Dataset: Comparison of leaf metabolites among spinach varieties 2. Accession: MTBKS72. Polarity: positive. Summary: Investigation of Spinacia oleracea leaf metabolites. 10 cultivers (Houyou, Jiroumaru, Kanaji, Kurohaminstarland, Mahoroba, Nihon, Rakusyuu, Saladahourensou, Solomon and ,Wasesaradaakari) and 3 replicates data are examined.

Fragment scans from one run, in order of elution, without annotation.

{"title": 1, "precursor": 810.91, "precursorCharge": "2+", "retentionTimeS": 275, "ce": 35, "mz_array": [665.86, 666.54, 680.09, 680.94, 722.47, 723.11, 727.69, 736.59, 737.46, 787.88, 788.57, 793.20, 801.78, 1065.49, 1164.50, 1165.56, 1221.56, 1222.55], "intensity_array": [7, 7, 45, 4, 7, 6, 5, 100, 9, 11, 9, 7, 4, 7, 16, 9, 7, 5]}

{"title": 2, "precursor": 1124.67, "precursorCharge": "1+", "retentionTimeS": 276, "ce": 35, "mz_array": [863.53, 864.62, 994.59, 995.59, 1037.54, 1038.82, 1065.62, 1066.63, 1095.62, 1096.65, 1105.67, 1106.65], "intensity_array": [2, 2, 7, 7, 2, 3, 75, 100, 2, 4, 16, 25]}

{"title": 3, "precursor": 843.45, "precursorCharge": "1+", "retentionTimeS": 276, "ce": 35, "mz_array": [714.45, 755.50, 811.06, 825.84], "intensity_array": [100, 79, 32, 42]}

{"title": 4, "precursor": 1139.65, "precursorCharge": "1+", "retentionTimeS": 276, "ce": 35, "mz_array": [1010.55, 1053.63, 1081.59, 1082.54, 1111.68, 1121.64], "intensity_array": [5, 3, 100, 3, 3, 37]}

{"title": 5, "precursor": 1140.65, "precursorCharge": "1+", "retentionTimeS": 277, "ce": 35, "mz_array": [1011.58, 1054.72, 1081.74, 1082.60, 1083.59, 1112.67, 1121.89, 1122.68], "intensity_array": [4, 4, 21, 100, 3, 3, 7, 41]}

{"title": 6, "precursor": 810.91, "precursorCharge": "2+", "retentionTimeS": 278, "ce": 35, "mz_array": [439.26, 666.17, 680.08, 680.97, 722.36, 723.24, 727.41, 736.62, 737.51, 788.14, 788.96, 793.05, 802.01, 1065.31, 1066.51, 1164.48, 1165.64, 1221.48], "intensity_array": [3, 14, 55, 8, 8, 6, 5, 100, 25, 23, 4, 5, 3, 7, 5, 14, 7, 8]}

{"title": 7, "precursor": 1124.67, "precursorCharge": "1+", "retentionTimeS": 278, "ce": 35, "mz_array": [863.59, 994.59, 995.64, 1038.69, 1065.63, 1066.64, 1067.68, 1095.65, 1096.70, 1105.66, 1106.70], "intensity_array": [2, 4, 7, 4, 53, 100, 2, 2, 3, 11, 25]}

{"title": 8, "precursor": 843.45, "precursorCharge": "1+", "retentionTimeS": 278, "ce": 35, "mz_array": [488.16, 624.83, 742.49], "intensity_array": [100, 79, 43]}

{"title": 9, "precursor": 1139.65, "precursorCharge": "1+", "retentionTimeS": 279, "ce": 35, "mz_array": [1010.53, 1053.65, 1081.57, 1082.72, 1111.60, 1121.59], "intensity_array": [3, 2, 100, 3, 3, 38]}

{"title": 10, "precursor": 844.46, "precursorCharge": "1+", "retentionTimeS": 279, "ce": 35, "mz_array": [396.10, 545.08, 639.83, 681.43, 705.35, 826.18], "intensity_array": [33, 100, 43, 13, 60, 64]}

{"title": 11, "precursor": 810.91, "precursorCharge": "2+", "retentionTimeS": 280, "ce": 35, "mz_array": [666.05, 679.79, 680.44, 722.62, 736.37, 737.09, 788.20, 789.06, 793.24, 794.14, 801.59, 994.51, 1065.59, 1066.54, 1164.57, 1165.58, 1221.60, 1222.66], "intensity_array": [18, 41, 40, 16, 100, 75, 37, 7, 15, 8, 7, 8, 14, 7, 28, 12, 15, 7]}

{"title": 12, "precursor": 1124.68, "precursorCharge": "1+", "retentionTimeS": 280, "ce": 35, "mz_array": [994.53, 995.62, 1038.68, 1065.79, 1066.69, 1067.68, 1096.72, 1105.81, 1106.74], "intensity_array": [5, 7, 4, 67, 100, 2, 3, 15, 26]}

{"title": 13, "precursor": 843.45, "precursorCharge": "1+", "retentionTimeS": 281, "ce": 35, "mz_array": [240.34, 802.80, 825.15, 834.68], "intensity_array": [77, 88, 100, 94]}

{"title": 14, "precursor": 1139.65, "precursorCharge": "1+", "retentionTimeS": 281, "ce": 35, "mz_array": [1010.61, 1053.63, 1081.59, 1082.61, 1121.66], "intensity_array": [4, 3, 100, 3, 44]}

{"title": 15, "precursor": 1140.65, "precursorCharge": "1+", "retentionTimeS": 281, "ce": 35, "mz_array": [1011.72, 1054.63, 1081.64, 1082.61, 1083.54, 1112.63, 1121.67, 1122.62], "intensity_array": [3, 3, 51, 100, 3, 3, 21, 37]}

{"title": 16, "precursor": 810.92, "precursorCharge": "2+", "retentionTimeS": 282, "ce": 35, "mz_array": [666.09, 679.85, 680.52, 722.37, 723.01, 727.70, 736.61, 737.48, 787.80, 788.51, 793.25, 801.69, 994.40, 1065.51, 1164.55, 1165.59, 1221.66, 1222.55], "intensity_array": [12, 28, 21, 7, 8, 5, 100, 11, 7, 12, 8, 5, 5, 7, 16, 10, 7, 4]}

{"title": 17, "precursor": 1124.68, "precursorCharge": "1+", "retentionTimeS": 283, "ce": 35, "mz_array": [864.49, 994.71, 995.74, 1038.59, 1065.78, 1066.69, 1096.51, 1105.87, 1106.67], "intensity_array": [3, 3, 7, 5, 24, 100, 4, 6, 26]}

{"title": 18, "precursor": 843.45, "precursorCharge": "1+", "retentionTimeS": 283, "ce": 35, "mz_array": [630.97, 761.55, 820.44], "intensity_array": [57, 54, 100]}

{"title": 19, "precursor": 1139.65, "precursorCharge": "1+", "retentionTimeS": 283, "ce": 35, "mz_array": [914.61, 1010.52, 1053.68, 1081.57, 1082.57, 1111.76, 1121.61], "intensity_array": [2, 4, 3, 100, 4, 3, 40]}

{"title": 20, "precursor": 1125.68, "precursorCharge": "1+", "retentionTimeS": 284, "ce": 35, "mz_array": [995.42, 996.58, 1038.83, 1039.74, 1066.57, 1067.62, 1068.60, 1096.67, 1097.74, 1106.64, 1107.64], "intensity_array": [5, 7, 2, 3, 57, 100, 3, 3, 3, 11, 26]}

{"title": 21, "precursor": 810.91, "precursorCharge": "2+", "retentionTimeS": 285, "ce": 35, "mz_array": [665.75, 666.42, 680.06, 680.97, 722.36, 723.17, 727.64, 736.58, 737.48, 788.10, 793.25, 994.48, 1065.43, 1066.64, 1164.55, 1165.55, 1221.66, 1222.77], "intensity_array": [10, 8, 49, 5, 7, 8, 7, 100, 10, 19, 8, 5, 7, 4, 16, 7, 8, 4]}

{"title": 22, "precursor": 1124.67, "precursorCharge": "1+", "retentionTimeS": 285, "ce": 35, "mz_array": [863.50, 864.62, 994.56, 995.62, 1037.65, 1038.77, 1065.66, 1066.63, 1067.59, 1095.66, 1096.73, 1105.65, 1106.68], "intensity_array": [3, 3, 5, 6, 3, 4, 70, 100, 2, 2, 3, 18, 26]}

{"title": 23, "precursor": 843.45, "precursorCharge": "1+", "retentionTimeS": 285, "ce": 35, "mz_array": [454.22, 627.83, 704.41, 712.23], "intensity_array": [22, 31, 100, 66]}

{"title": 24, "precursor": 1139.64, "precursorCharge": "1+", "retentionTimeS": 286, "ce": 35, "mz_array": [1010.57, 1053.70, 1081.59, 1111.47, 1121.68], "intensity_array": [4, 3, 100, 4, 37]}

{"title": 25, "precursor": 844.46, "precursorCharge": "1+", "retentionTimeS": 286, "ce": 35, "mz_array": [467.31, 566.31, 651.58, 829.44], "intensity_array": [89, 30, 63, 100]}

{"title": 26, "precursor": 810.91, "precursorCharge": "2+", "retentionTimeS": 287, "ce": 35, "mz_array": [665.85, 666.55, 679.88, 680.59, 722.67, 727.71, 736.61, 737.49, 787.90, 788.55, 793.08, 994.38, 1065.51, 1066.40, 1164.56, 1165.58, 1221.57, 1222.58], "intensity_array": [9, 6, 33, 31, 17, 4, 100, 12, 11, 10, 6, 5, 7, 4, 18, 7, 8, 5]}

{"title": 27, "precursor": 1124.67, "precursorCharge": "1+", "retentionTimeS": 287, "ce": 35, "mz_array": [864.54, 994.57, 995.61, 1038.67, 1065.66, 1066.66, 1096.70, 1105.84, 1106.71], "intensity_array": [3, 3, 8, 5, 36, 100, 3, 10, 21]}

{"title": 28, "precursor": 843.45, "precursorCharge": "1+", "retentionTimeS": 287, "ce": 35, "mz_array": [826.49, 829.90], "intensity_array": [20, 100]}

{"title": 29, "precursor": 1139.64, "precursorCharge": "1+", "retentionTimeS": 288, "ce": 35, "mz_array": [1010.80, 1053.58, 1081.58, 1082.59, 1111.67, 1121.63, 1122.76], "intensity_array": [3, 3, 100, 4, 4, 39, 2]}

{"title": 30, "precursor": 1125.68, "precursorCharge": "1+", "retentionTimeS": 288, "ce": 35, "mz_array": [865.62, 995.64, 996.66, 1039.74, 1065.66, 1066.59, 1067.60, 1068.67, 1097.66, 1106.87, 1107.70], "intensity_array": [2, 3, 6, 3, 4, 31, 100, 2, 3, 8, 23]}
